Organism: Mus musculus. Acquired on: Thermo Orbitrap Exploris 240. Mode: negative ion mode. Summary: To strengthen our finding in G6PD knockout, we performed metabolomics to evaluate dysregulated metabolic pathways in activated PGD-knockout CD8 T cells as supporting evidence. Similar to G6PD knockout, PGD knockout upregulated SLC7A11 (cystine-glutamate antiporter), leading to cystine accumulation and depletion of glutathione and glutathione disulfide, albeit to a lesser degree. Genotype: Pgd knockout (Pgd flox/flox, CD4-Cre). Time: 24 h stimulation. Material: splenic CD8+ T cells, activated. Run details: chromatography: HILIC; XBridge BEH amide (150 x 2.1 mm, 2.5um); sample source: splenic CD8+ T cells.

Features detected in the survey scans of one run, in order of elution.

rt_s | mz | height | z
201 | 248.973 | 1.4e5 | -
201 | 118.001 | 5.3e4 | -
201 | 88.040 | 4.7e4 | -
201 | 197.038 | 3.5e4 | -
202 | 75.010 | 1.6e5 | -
202 | 116.004 | 9.3e4 | -
202 | 280.070 | 3.8e4 | -
203 | 121.041 | 4.2e4 | -
204 | 81.046 | 4.3e5 | -
204 | 253.217 | 5.5e4 | 1
206 | 169.834 | 5.9e5 | -
206 | 74.962 | 5.5e4 | -
207 | 75.010 | 7.4e4 | -
207 | 370.277 | 6.9e4 | 1
207 | 255.242 | 4.2e4 | -
210 | 178.815 | 7.6e5 | -
210 | 223.798 | 6.6e5 | -
210 | 176.817 | 4.3e5 | -
210 | 221.801 | 4.2e5 | -
210 | 255.225 | 3.4e4 | -
211 | 222.765 | 1.1e5 | -
211 | 182.810 | 5.0e4 | -
211 | 114.896 | 4.1e4 | -
211 | 265.750 | 3.3e4 | -
212 | 180.813 | 3.9e5 | -
212 | 241.217 | 2.7e5 | 1
212 | 140.919 | 2.6e5 | -
212 | 213.784 | 1.7e5 | -
212 | 342.246 | 1.3e5 | 1
212 | 167.852 | 9.8e4 | -
212 | 462.114 | 6.9e4 | -
212 | 116.894 | 4.6e4 | -
212 | 220.767 | 4.1e4 | -
212 | 171.848 | 4.0e4 | -
214 | 142.917 | 2.7e5 | -
214 | 169.850 | 1.6e5 | -
214 | 215.781 | 1.1e5 | -
214 | 211.786 | 7.2e4 | -
214 | 269.746 | 4.7e4 | -
215 | 267.748 | 6.1e4 | -
215 | 434.083 | 5.5e4 | -
216 | 227.202 | 7.8e5 | 1
216 | 224.763 | 7.8e4 | -
217 | 87.009 | 5.7e5 | -
217 | 92.928 | 3.5e5 | -
217 | 160.843 | 3.9e4 | -
217 | 254.882 | 3.8e4 | -
217 | 447.134 | 3.7e4 | 1
219 | 176.021 | 1.2e5 | -
219 | 213.186 | 1.1e5 | 1
219 | 136.878 | 4.9e4 | -
219 | 138.876 | 4.8e4 | -
220 | 136.892 | 1.0e5 | -
220 | 252.884 | 4.0e4 | -
221 | 411.007 | 6.4e4 | -
221 | 447.078 | 4.4e4 | 1
222 | 293.176 | 2.2e5 | 1
222 | 204.067 | 5.0e4 | -
222 | 96.971 | 4.9e4 | -
224 | 192.067 | 5.6e5 | -
224 | 92.928 | 4.7e5 | -
224 | 199.170 | 3.4e5 | -
224 | 346.088 | 5.9e4 | -
224 | 329.153 | 5.7e4 | 1
225 | 167.837 | 3.6e5 | -
225 | 136.863 | 3.4e5 | -
225 | 94.925 | 3.1e5 | -
225 | 208.935 | 2.9e5 | -
225 | 312.909 | 1.6e5 | 1
225 | 210.932 | 1.1e5 | -
225 | 330.919 | 1.1e5 | 1
225 | 174.059 | 6.1e4 | -
225 | 276.978 | 3.9e4 | -
225 | 336.899 | 3.7e4 | 1
225 | 311.912 | 3.7e4 | -
225 | 276.932 | 3.7e4 | -
226 | 169.834 | 5.3e5 | -
229 | 118.005 | 2.1e5 | -
230 | 158.061 | 2.9e5 | -
230 | 227.691 | 1.8e5 | -
231 | 256.994 | 5.9e4 | -
231 | 130.996 | 5.7e4 | -
232 | 157.872 | 3.4e4 | -
234 | 128.999 | 9.8e4 | -
234 | 155.874 | 7.5e4 | -
234 | 165.021 | 5.3e4 | -
234 | 254.997 | 4.8e4 | -
234 | 172.991 | 4.4e4 | -
235 | 214.833 | 6.6e5 | -
235 | 212.835 | 5.4e5 | -
235 | 143.108 | 5.2e5 | -
235 | 199.171 | 4.9e5 | 1
235 | 225.796 | 4.4e5 | -
235 | 158.061 | 3.8e5 | -
235 | 216.830 | 2.3e5 | -
235 | 116.004 | 1.9e5 | -
235 | 185.155 | 1.8e5 | -
235 | 118.001 | 1.2e5 | -
235 | 219.864 | 1.2e5 | -
235 | 280.070 | 1.2e5 | -
